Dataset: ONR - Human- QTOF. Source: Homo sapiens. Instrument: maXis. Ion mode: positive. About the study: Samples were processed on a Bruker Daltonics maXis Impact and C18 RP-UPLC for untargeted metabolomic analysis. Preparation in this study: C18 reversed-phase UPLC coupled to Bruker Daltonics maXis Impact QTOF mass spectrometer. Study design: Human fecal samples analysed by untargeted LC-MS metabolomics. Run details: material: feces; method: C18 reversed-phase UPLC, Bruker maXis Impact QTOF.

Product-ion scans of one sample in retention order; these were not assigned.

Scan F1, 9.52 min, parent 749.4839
ion 179.0655: 3 / ion 181.0821: 5 / ion 223.0940: 3 / ion 267.1168: 5 / ion 333.1678: 3 / ion 379.2200: 3 / ion 387.2449: 14 / ion 388.2570: 4 / ion 430.2768: 3 / ion 451.2686: 3 /
ion 493.2449: 8 / ion 505.3432: 8 / ion 507.3369: 3 / ion 521.2422: 3 / ion 523.3687: 3 / ion 531.3580: 3 / ion 561.3715: 5 / ion 713.4218: 3 / ion 746.4200: 4 / ion 746.5312: 12 /
ion 747.4838: 32 / ion 749.4791: 100

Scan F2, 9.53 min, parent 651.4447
ion 109.0968: 3 / ion 131.0862: 4 / ion 135.0772: 2 / ion 167.1047: 4 / ion 181.0810: 3 / ion 195.0982: 3 / ion 209.1147: 3 / ion 227.1250: 3 / ion 237.1462: 4 / ion 249.1039: 5 /
ion 261.1119: 4 / ion 311.2930: 3 / ion 323.1490: 3 / ion 333.1674: 3 / ion 351.1746: 5 / ion 357.2089: 3 / ion 387.2486: 7 / ion 395.2037: 8 / ion 455.3789: 3 / ion 463.3329: 5 /
ion 465.3268: 3 / ion 465.3557: 4 / ion 467.3568: 3 / ion 477.3571: 4 / ion 491.3413: 3 / ion 493.3446: 3 / ion 505.3529: 3 / ion 533.3887: 3 / ion 534.3810: 3 / ion 633.4272: 3 /
ion 648.4423: 15 / ion 649.4290: 68 / ion 651.4413: 100

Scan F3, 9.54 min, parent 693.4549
ion 123.0404: 1 / ion 125.0946: 1 / ion 139.1112: 1 / ion 163.1113: 1 / ion 171.0998: 1 / ion 197.0779: 1 / ion 209.0787: 4 / ion 211.0919: 7 / ion 212.0976: 1 / ion 227.1245: 1 /
ion 237.1083: 1 / ion 249.1152: 1 / ion 253.1425: 1 / ion 255.1207: 1 / ion 311.2913: 1 / ion 329.1548: 1 / ion 335.1832: 1 / ion 347.2198: 1 / ion 401.2357: 1 / ion 434.1874: 1 /
ion 435.1986: 4 / ion 436.2030: 1 / ion 437.2172: 7 / ion 438.2199: 2 / ion 483.3683: 3 / ion 484.3749: 1 / ion 503.3348: 2 / ion 504.3314: 1 / ion 505.3480: 12 / ion 506.3531: 7 /
ion 523.3699: 1 / ion 635.4387: 1 / ion 637.3680: 1 / ion 690.4597: 6 / ion 691.4427: 49 / ion 693.4548: 100

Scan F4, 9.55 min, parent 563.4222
ion 123.0408: 3 / ion 149.1338: 3 / ion 165.0482: 2 / ion 181.0828: 3 / ion 184.8856: 3 / ion 209.0750: 3 / ion 228.9077: 2 / ion 251.1228: 5 / ion 263.1593: 100 / ion 264.1643: 22 /
ion 267.2657: 3 / ion 281.2919: 8 / ion 282.2776: 79 / ion 283.2804: 12 / ion 299.3044: 21 / ion 307.1507: 6 / ion 309.1637: 2 / ion 309.3244: 16 / ion 310.3108: 64 / ion 311.3087: 9 /
ion 323.2552: 8 / ion 324.2483: 2 / ion 325.1624: 3 / ion 327.3357: 16 / ion 328.3380: 3 / ion 339.2886: 2 / ion 349.2723: 4 / ion 387.2421: 3 / ion 411.2693: 2 / ion 429.2760: 3 /
ion 501.3935: 3 / ion 515.3649: 3 / ion 560.4001: 6 / ion 561.3801: 45 / ion 563.4246: 46

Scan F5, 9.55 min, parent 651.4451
ion 111.0777: 4 / ion 123.0409: 4 / ion 125.0932: 6 / ion 135.0798: 4 / ion 165.0511: 4 / ion 165.0875: 5 / ion 171.1028: 10 / ion 177.0871: 4 / ion 189.1132: 5 / ion 195.1003: 4 /
ion 197.0756: 6 / ion 209.0768: 4 / ion 211.0894: 5 / ion 227.1269: 10 / ion 245.1342: 4 / ion 253.1031: 4 / ion 255.1160: 5 / ion 267.1220: 4 / ion 321.1676: 5 / ion 351.1842: 4 /
ion 393.2289: 4 / ion 395.2038: 6 / ion 396.2215: 4 / ion 397.2239: 8 / ion 425.3481: 4 / ion 455.3750: 4 / ion 463.3133: 4 / ion 477.3527: 7 / ion 493.3490: 6 / ion 505.3360: 4 /
ion 620.4228: 6 / ion 631.4560: 4 / ion 648.4227: 22 / ion 649.3251: 4 / ion 649.4304: 100 / ion 651.4484: 82

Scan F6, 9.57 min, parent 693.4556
ion 97.1010: 1 / ion 125.0941: 1 / ion 171.1008: 1 / ion 189.1109: 1 / ion 193.0794: 1 / ion 209.0792: 2 / ion 211.0923: 6 / ion 212.0946: 1 / ion 227.1252: 2 / ion 249.1097: 1 /
ion 401.2317: 1 / ion 435.2014: 1 / ion 437.2141: 8 / ion 438.2195: 2 / ion 483.3692: 2 / ion 503.3351: 1 / ion 505.3505: 16 / ion 506.3528: 4 / ion 507.3585: 1 / ion 689.4627: 1 /
ion 690.4656: 3 / ion 691.4470: 12 / ion 693.4551: 100

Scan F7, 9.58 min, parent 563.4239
ion 123.0379: 3 / ion 123.1154: 3 / ion 165.0900: 3 / ion 183.1016: 3 / ion 251.1286: 3 / ion 263.1612: 55 / ion 264.1660: 9 / ion 265.1444: 3 / ion 267.2660: 3 / ion 281.2939: 16 /
ion 282.2788: 100 / ion 283.2802: 7 / ion 287.1418: 3 / ion 291.1594: 4 / ion 299.3048: 24 / ion 307.1865: 6 / ion 309.3235: 19 / ion 310.3094: 74 / ion 311.3139: 15 / ion 312.3139: 4 /
ion 321.2405: 5 / ion 323.2534: 4 / ion 327.3369: 20 / ion 328.3446: 6 / ion 449.3268: 7 / ion 503.3654: 4 / ion 560.3930: 7 / ion 560.5286: 4 / ion 561.4097: 35 / ion 561.6940: 3 /
ion 563.4234: 40

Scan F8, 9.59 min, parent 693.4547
ion 109.0989: 1 / ion 125.0935: 1 / ion 167.1030: 1 / ion 171.1010: 2 / ion 189.1122: 2 / ion 193.0809: 1 / ion 195.1006: 1 / ion 197.0764: 1 / ion 209.0781: 2 / ion 211.0927: 8 /
ion 212.0983: 1 / ion 227.1289: 4 / ion 245.1387: 1 / ion 249.1100: 2 / ion 295.1514: 1 / ion 311.2880: 1 / ion 347.2166: 1 / ion 353.1901: 1 / ion 357.2800: 1 / ion 401.2289: 1 /
ion 437.2162: 5 / ion 438.2165: 2 / ion 439.2259: 1 / ion 449.3215: 1 / ion 483.3686: 3 / ion 484.3732: 1 / ion 503.3318: 1 / ion 505.3490: 11 / ion 506.3548: 6 / ion 507.3589: 1 /
ion 523.3505: 1 / ion 634.4562: 1 / ion 689.4885: 1 / ion 690.4680: 5 / ion 691.4741: 13 / ion 693.4561: 100

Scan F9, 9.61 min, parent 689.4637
ion 121.0949: 4 / ion 171.1030: 4 / ion 189.1092: 7 / ion 211.0908: 9 / ion 227.1208: 8 / ion 249.1108: 4 / ion 255.1228: 5 / ion 265.0991: 5 / ion 307.1502: 4 / ion 369.1872: 6 /
ion 388.2300: 4 / ion 389.2483: 7 / ion 421.2267: 4 / ion 433.2118: 6 / ion 435.3380: 4 / ion 437.2103: 7 / ion 449.3212: 14 / ion 450.3316: 7 / ion 483.3598: 6 / ion 489.3132: 5 /
ion 505.3465: 11 / ion 507.3754: 5 / ion 533.3770: 6 / ion 551.3924: 8 / ion 573.3801: 7 / ion 575.3883: 4 / ion 633.1504: 7 / ion 686.4355: 11 / ion 686.4738: 10 / ion 687.4378: 39 /
ion 687.4730: 40 / ion 689.4644: 100

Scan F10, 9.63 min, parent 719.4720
ion 125.0935: 6 / ion 137.0539: 6 / ion 197.0785: 8 / ion 211.0917: 5 / ion 251.1209: 6 / ion 255.1194: 5 / ion 329.1553: 5 / ion 433.2093: 5 / ion 437.2122: 7 / ion 449.3235: 6 /
ion 527.3408: 5 / ion 531.3660: 14 / ion 532.3896: 5 / ion 549.3739: 5 / ion 551.3914: 23 / ion 552.3905: 16 / ion 659.4114: 5 / ion 687.4444: 7 / ion 716.4769: 17 / ion 717.4869: 72 /
ion 719.4698: 100

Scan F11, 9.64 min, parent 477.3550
ion 177.0860: 3 / ion 184.8876: 4 / ion 219.0979: 4 / ion 277.1374: 2 / ion 475.3342: 13 / ion 477.3555: 100

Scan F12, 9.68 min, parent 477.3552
ion 184.8885: 14 / ion 417.3702: 4 / ion 475.2507: 4 / ion 475.3317: 4 / ion 475.4081: 4 / ion 477.3549: 100

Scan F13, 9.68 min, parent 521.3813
ion 123.0405: 5 / ion 167.1075: 4 / ion 184.8894: 4 / ion 209.1133: 4 / ion 270.3213: 5 / ion 489.3280: 6 / ion 518.3306: 3 / ion 519.2526: 4 / ion 519.2880: 5 / ion 519.3643: 60 /
ion 521.3801: 100

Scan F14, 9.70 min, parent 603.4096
ion 181.0809: 3 / ion 184.8888: 2 / ion 223.0911: 2 / ion 269.1938: 2 / ion 307.1440: 2 / ion 321.1675: 2 / ion 349.1664: 3 / ion 489.3267: 2 / ion 533.3792: 3 / ion 582.8866: 2 /
ion 587.3871: 2 / ion 600.3956: 2 / ion 600.4746: 2 / ion 601.4052: 8 / ion 601.4525: 6 / ion 603.4091: 100

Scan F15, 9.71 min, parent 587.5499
ion 95.0844: 3 / ion 166.0880: 3 / ion 184.8865: 3 / ion 200.9507: 3 / ion 233.1127: 4 / ion 235.1253: 3 / ion 243.1326: 4 / ion 251.1208: 2 / ion 263.1573: 5 / ion 273.1542: 3 /
ion 301.1529: 16 / ion 302.1599: 5 / ion 333.1635: 14 / ion 334.1696: 3 / ion 335.1871: 2 / ion 499.3761: 4 / ion 501.3930: 3 / ion 533.3921: 3 / ion 585.3743: 5 / ion 587.5495: 100

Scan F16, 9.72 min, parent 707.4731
ion 109.0629: 4 / ion 125.0934: 4 / ion 138.0270: 5 / ion 193.0813: 5 / ion 211.0991: 9 / ion 227.1244: 6 / ion 235.1277: 5 / ion 377.2332: 4 / ion 400.7285: 4 / ion 451.2337: 5 /
ion 505.3493: 8 / ion 519.3599: 10 / ion 621.4561: 5 / ion 704.4855: 18 / ion 705.3369: 5 / ion 705.4656: 46 / ion 707.4717: 100

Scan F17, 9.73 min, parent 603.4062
ion 123.0397: 2 / ion 173.0941: 2 / ion 197.0741: 2 / ion 221.1501: 2 / ion 431.3682: 2 / ion 489.3305: 1 / ion 533.3795: 3 / ion 600.4028: 2 / ion 600.4506: 2 / ion 601.2837: 2 /
ion 601.4079: 8 / ion 601.4456: 8 / ion 603.4085: 100

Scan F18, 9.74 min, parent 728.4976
ion 401.2254: 2 / ion 401.2603: 2 / ion 403.2388: 3 / ion 429.2635: 4 / ion 523.3950: 2 / ion 591.4323: 3 / ion 671.4624: 3 / ion 725.4901: 8 / ion 726.5023: 4 / ion 726.7943: 4 /
ion 728.4974: 100

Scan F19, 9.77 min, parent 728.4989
ion 125.0963: 3 / ion 227.1272: 5 / ion 265.1439: 3 / ion 305.1805: 3 / ion 401.2343: 4 / ion 417.2611: 3 / ion 647.4950: 3 / ion 725.4535: 6 / ion 726.4969: 2 / ion 728.4980: 100

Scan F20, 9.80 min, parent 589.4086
ion 111.0779: 3 / ion 135.1136: 3 / ion 181.0835: 4 / ion 184.8859: 5 / ion 195.0987: 5 / ion 263.1609: 11 / ion 264.1686: 4 / ion 317.1662: 5 / ion 331.1498: 12 / ion 332.1497: 4 /
ion 333.1672: 45 / ion 334.1710: 12 / ion 587.3918: 25 / ion 587.5495: 98 / ion 589.4100: 100

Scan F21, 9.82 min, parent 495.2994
ion 109.1003: 2 / ion 121.0985: 2 / ion 123.0395: 2 / ion 181.0796: 2 / ion 184.8860: 2 / ion 191.1063: 2 / ion 209.1149: 3 / ion 439.3133: 2 / ion 492.3742: 6 / ion 493.2341: 3 /
ion 493.3134: 2 / ion 493.3792: 7 / ion 495.3007: 100

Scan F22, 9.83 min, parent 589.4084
ion 81.0735: 4 / ion 177.0877: 3 / ion 197.0745: 3 / ion 209.0788: 4 / ion 233.1150: 3 / ion 263.1625: 8 / ion 264.1646: 2 / ion 307.1535: 3 / ion 307.2020: 3 / ion 319.1951: 2 /
ion 331.1498: 6 / ion 333.1654: 18 / ion 334.1664: 4 / ion 346.7827: 2 / ion 533.3819: 4 / ion 572.4531: 2 / ion 587.3956: 19 / ion 587.5466: 77 / ion 589.4078: 100

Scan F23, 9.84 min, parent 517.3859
ion 151.0727: 2 / ion 184.8882: 3 / ion 222.1530: 3 / ion 233.1158: 7 / ion 235.1245: 4 / ion 261.1449: 100 / ion 262.1457: 14 / ion 263.1229: 2 / ion 313.2685: 3 / ion 361.1892: 3 /
ion 417.2531: 3 / ion 515.3704: 7 / ion 515.4504: 2 / ion 517.3821: 44

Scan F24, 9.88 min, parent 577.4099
ion 135.0778: 4 / ion 263.1600: 6 / ion 293.1740: 3 / ion 318.1789: 4 / ion 519.3601: 6 / ion 561.3732: 4 / ion 574.4077: 3 / ion 575.4012: 20 / ion 575.5098: 9 / ion 577.4070: 100

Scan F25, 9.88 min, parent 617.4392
ion 80.9490: 6 / ion 125.9902: 7 / ion 181.0818: 6 / ion 195.0988: 5 / ion 197.1313: 5 / ion 205.1185: 5 / ion 261.1518: 6 / ion 289.9421: 6 / ion 291.9406: 5 / ion 331.9554: 13 /
ion 333.1713: 13 / ion 335.1985: 5 / ion 347.2112: 7 / ion 351.9582: 9 / ion 353.9531: 5 / ion 364.2227: 5 / ion 379.2880: 5 / ion 393.9750: 32 / ion 411.3645: 22 / ion 412.3627: 6 /
ion 413.9860: 5 / ion 415.9727: 17 / ion 427.3597: 6 / ion 433.3554: 5 / ion 455.9824: 15 / ion 475.9913: 29 / ion 477.9881: 46 / ion 540.0062: 93 / ion 558.0170: 21 / ion 559.0274: 4 /
ion 615.0553: 5 / ion 615.4196: 40 / ion 615.5754: 5 / ion 617.4346: 100

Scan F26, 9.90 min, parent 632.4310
ion 123.0405: 2 / ion 153.0887: 1 / ion 155.1067: 2 / ion 177.0920: 1 / ion 179.0660: 2 / ion 205.0818: 2 / ion 207.1011: 2 / ion 287.1617: 2 / ion 313.2769: 2 / ion 349.1605: 3 /
ion 428.3597: 2 / ion 477.3526: 7 / ion 478.3475: 2 / ion 519.3635: 3 / ion 563.4308: 2 / ion 611.4024: 3 / ion 629.4156: 4 / ion 630.4299: 4 / ion 632.4275: 100

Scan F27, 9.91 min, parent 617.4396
ion 115.0749: 5 / ion 149.0911: 6 / ion 157.1206: 14 / ion 206.9657: 5 / ion 242.8501: 6 / ion 274.9299: 6 / ion 319.1819: 5 / ion 331.9528: 9 / ion 333.1664: 23 / ion 342.7699: 6 /
ion 349.9707: 6 / ion 351.9531: 11 / ion 361.2035: 7 / ion 363.2826: 5 / ion 374.0267: 5 / ion 393.9703: 24 / ion 409.3408: 6 / ion 410.3439: 5 / ion 411.3615: 18 / ion 412.3706: 5 /
ion 413.9724: 13 / ion 415.9738: 11 / ion 427.3577: 11 / ion 428.3570: 5 / ion 455.9932: 20 / ion 457.9860: 6 / ion 475.9898: 18 / ion 477.9898: 36 / ion 478.3627: 5 / ion 540.0066: 98 /
ion 557.4219: 5 / ion 558.0165: 28 / ion 614.4600: 6 / ion 615.4310: 30 / ion 617.4429: 100

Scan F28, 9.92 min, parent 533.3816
ion 80.9476: 1 / ion 121.0660: 1 / ion 123.0401: 1 / ion 181.0833: 1 / ion 184.8865: 2 / ion 195.1005: 1 / ion 242.8496: 1 / ion 247.0895: 1 / ion 249.1122: 3 / ion 282.2788: 2 /
ion 301.1746: 1 / ion 473.3953: 1 / ion 531.3652: 4 / ion 531.4375: 1 / ion 533.3814: 100

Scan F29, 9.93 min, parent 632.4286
ion 109.0996: 1 / ion 158.9612: 1 / ion 163.0739: 1 / ion 165.0896: 1 / ion 333.2021: 1 / ion 346.7896: 1 / ion 349.1621: 2 / ion 377.2235: 1 / ion 477.3562: 5 / ion 611.4086: 2 /
ion 629.4349: 2 / ion 629.5395: 1 / ion 632.4299: 100

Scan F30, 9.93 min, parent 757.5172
ion 105.0685: 2 / ion 125.0932: 3 / ion 184.8880: 2 / ion 227.1257: 3 / ion 275.1585: 2 / ion 342.7755: 2 / ion 473.2512: 2 / ion 755.3735: 2 / ion 755.4968: 5 / ion 757.5182: 100

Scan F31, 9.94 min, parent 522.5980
ion 147.1193: 3 / ion 182.0873: 3 / ion 184.8903: 3 / ion 519.3568: 6 / ion 519.4009: 11 / ion 520.4016: 8 / ion 522.5982: 100

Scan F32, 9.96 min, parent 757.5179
ion 123.0421: 2 / ion 125.0961: 2 / ion 227.1266: 2 / ion 237.1097: 2 / ion 505.3383: 2 / ion 533.3835: 4 / ion 535.4022: 2 / ion 754.5138: 2 / ion 755.5125: 4 / ion 757.5165: 100

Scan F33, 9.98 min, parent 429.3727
ion 79.0541: 3 / ion 81.0690: 5 / ion 93.0684: 3 / ion 95.0838: 13 / ion 107.0841: 4 / ion 109.1005: 6 / ion 121.0979: 4 / ion 123.1158: 7 / ion 125.0586: 3 / ion 131.0834: 4 /
ion 133.0968: 4 / ion 135.1156: 8 / ion 137.1301: 5 / ion 145.0990: 5 / ion 147.1146: 9 / ion 149.0944: 3 / ion 149.1319: 4 / ion 157.0996: 4 / ion 159.1152: 11 / ion 161.0939: 5 /
ion 161.1306: 5 / ion 163.1120: 6 / ion 171.1176: 4 / ion 173.1328: 4 / ion 175.1101: 17 / ion 187.1468: 3 / ion 189.1262: 5 / ion 215.1427: 3 / ion 229.1561: 4 / ion 239.1780: 3 /
ion 253.1947: 3 / ion 303.2685: 3 / ion 393.3492: 12 / ion 411.3605: 22 / ion 412.3640: 7 / ion 429.3720: 100

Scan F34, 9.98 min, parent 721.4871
ion 171.1014: 2 / ion 184.8874: 2 / ion 209.0750: 2 / ion 211.0978: 4 / ion 212.0927: 2 / ion 251.1198: 1 / ion 267.1522: 1 / ion 415.2747: 3 / ion 437.2109: 7 / ion 511.4081: 2 /
ion 512.4089: 1 / ion 533.3813: 17 / ion 534.3845: 3 / ion 552.3409: 1 / ion 607.4166: 1 / ion 718.4933: 10 / ion 719.3988: 1 / ion 719.4791: 16 / ion 721.4857: 100

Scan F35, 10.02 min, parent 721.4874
ion 137.0570: 2 / ion 193.0841: 3 / ion 209.0771: 3 / ion 211.0927: 7 / ion 223.1321: 2 / ion 284.8135: 2 / ion 329.2074: 2 / ion 415.2763: 4 / ion 434.2165: 2 / ion 437.2141: 5 /
ion 438.2143: 2 / ion 533.3794: 8 / ion 534.3799: 3 / ion 677.4619: 2 / ion 718.4936: 14 / ion 719.5041: 20 / ion 721.4872: 100

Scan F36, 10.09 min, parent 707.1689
ion 149.0929: 1 / ion 223.0600: 3 / ion 224.0684: 1 / ion 286.0125: 2 / ion 299.0562: 2 / ion 308.2917: 2 / ion 355.0728: 2 / ion 356.0716: 3 / ion 357.0663: 5 / ion 358.0653: 1 /
ion 359.0278: 2 / ion 360.0279: 2 / ion 361.0216: 2 / ion 419.2411: 1 / ion 431.0873: 1 / ion 703.4814: 3 / ion 704.4741: 3 / ion 705.4120: 1 / ion 705.4797: 6 / ion 707.1699: 100

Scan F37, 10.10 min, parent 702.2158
ion 73.0448: 28 / ion 167.0515: 10 / ion 184.8892: 11 / ion 195.0989: 10 / ion 207.0342: 8 / ion 223.0610: 49 / ion 224.0628: 13 / ion 225.0394: 28 / ion 239.0961: 8 / ion 266.9997: 14 /
ion 281.0486: 30 / ion 285.0088: 31 / ion 297.0827: 8 / ion 299.0609: 49 / ion 300.0658: 10 / ion 301.0597: 9 / ion 303.0211: 9 / ion 341.0191: 19 / ion 342.0137: 17 / ion 355.0706: 100 /
ion 356.0688: 46 / ion 357.0669: 11 / ion 358.0664: 8 / ion 359.0293: 39 / ion 360.0247: 12 / ion 361.0289: 15 / ion 371.0990: 37 / ion 372.1040: 12 / ion 373.1006: 16 / ion 429.0834: 29 /
ion 430.0952: 11 / ion 431.0816: 11 / ion 445.1199: 18 / ion 477.3563: 10 / ion 699.4821: 14 / ion 700.4868: 9

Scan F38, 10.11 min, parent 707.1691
ion 73.0461: 2 / ion 135.1180: 1 / ion 153.0891: 1 / ion 179.0679: 2 / ion 184.8916: 3 / ion 209.0798: 2 / ion 209.1141: 2 / ion 211.0930: 1 / ion 223.0640: 3 / ion 224.0625: 1 /
ion 225.0589: 3 / ion 225.1116: 1 / ion 285.0160: 2 / ion 286.0055: 2 / ion 287.0089: 1 / ion 299.0650: 2 / ion 300.0567: 1 / ion 301.0641: 2 / ion 341.0154: 2 / ion 343.0179: 3 /
ion 355.0682: 4 / ion 356.0709: 3 / ion 357.0680: 6 / ion 358.0671: 2 / ion 361.0186: 2 / ion 373.0969: 2 / ion 421.2090: 2 / ion 430.0836: 2 / ion 431.0889: 1 / ion 433.0766: 1 /
ion 435.2382: 1 / ion 649.4482: 1 / ion 703.4938: 2 / ion 704.4799: 3 / ion 705.4972: 9 / ion 707.1668: 100

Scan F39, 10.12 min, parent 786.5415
ion 80.9489: 2 / ion 123.0406: 3 / ion 181.0825: 2 / ion 196.1013: 2 / ion 235.1312: 2 / ion 237.1092: 2 / ion 284.8122: 7 / ion 383.1998: 2 / ion 477.3600: 2 / ion 783.5508: 2 /
ion 786.5394: 100

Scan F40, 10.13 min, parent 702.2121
ion 73.0453: 16 / ion 149.0420: 16 / ion 167.0536: 19 / ion 181.0824: 18 / ion 184.8888: 19 / ion 208.8872: 11 / ion 223.0617: 33 / ion 224.0614: 19 / ion 225.0475: 28 / ion 266.9911: 16 /
ion 281.0516: 28 / ion 282.0537: 13 / ion 285.0069: 22 / ion 289.1798: 12 / ion 299.0604: 40 / ion 300.0578: 27 / ion 341.0196: 34 / ion 342.7705: 19 / ion 355.0703: 100 / ion 356.0694: 51 /
ion 357.0648: 30 / ion 359.0288: 78 / ion 360.0305: 18 / ion 361.0259: 12 / ion 363.0273: 11 / ion 371.1006: 68 / ion 372.1065: 33 / ion 429.0881: 59 / ion 429.2693: 11 / ion 430.0907: 25 /
ion 431.2775: 25 / ion 477.3641: 16 / ion 535.3904: 14 / ion 641.3699: 12 / ion 699.4794: 46 / ion 700.4770: 32
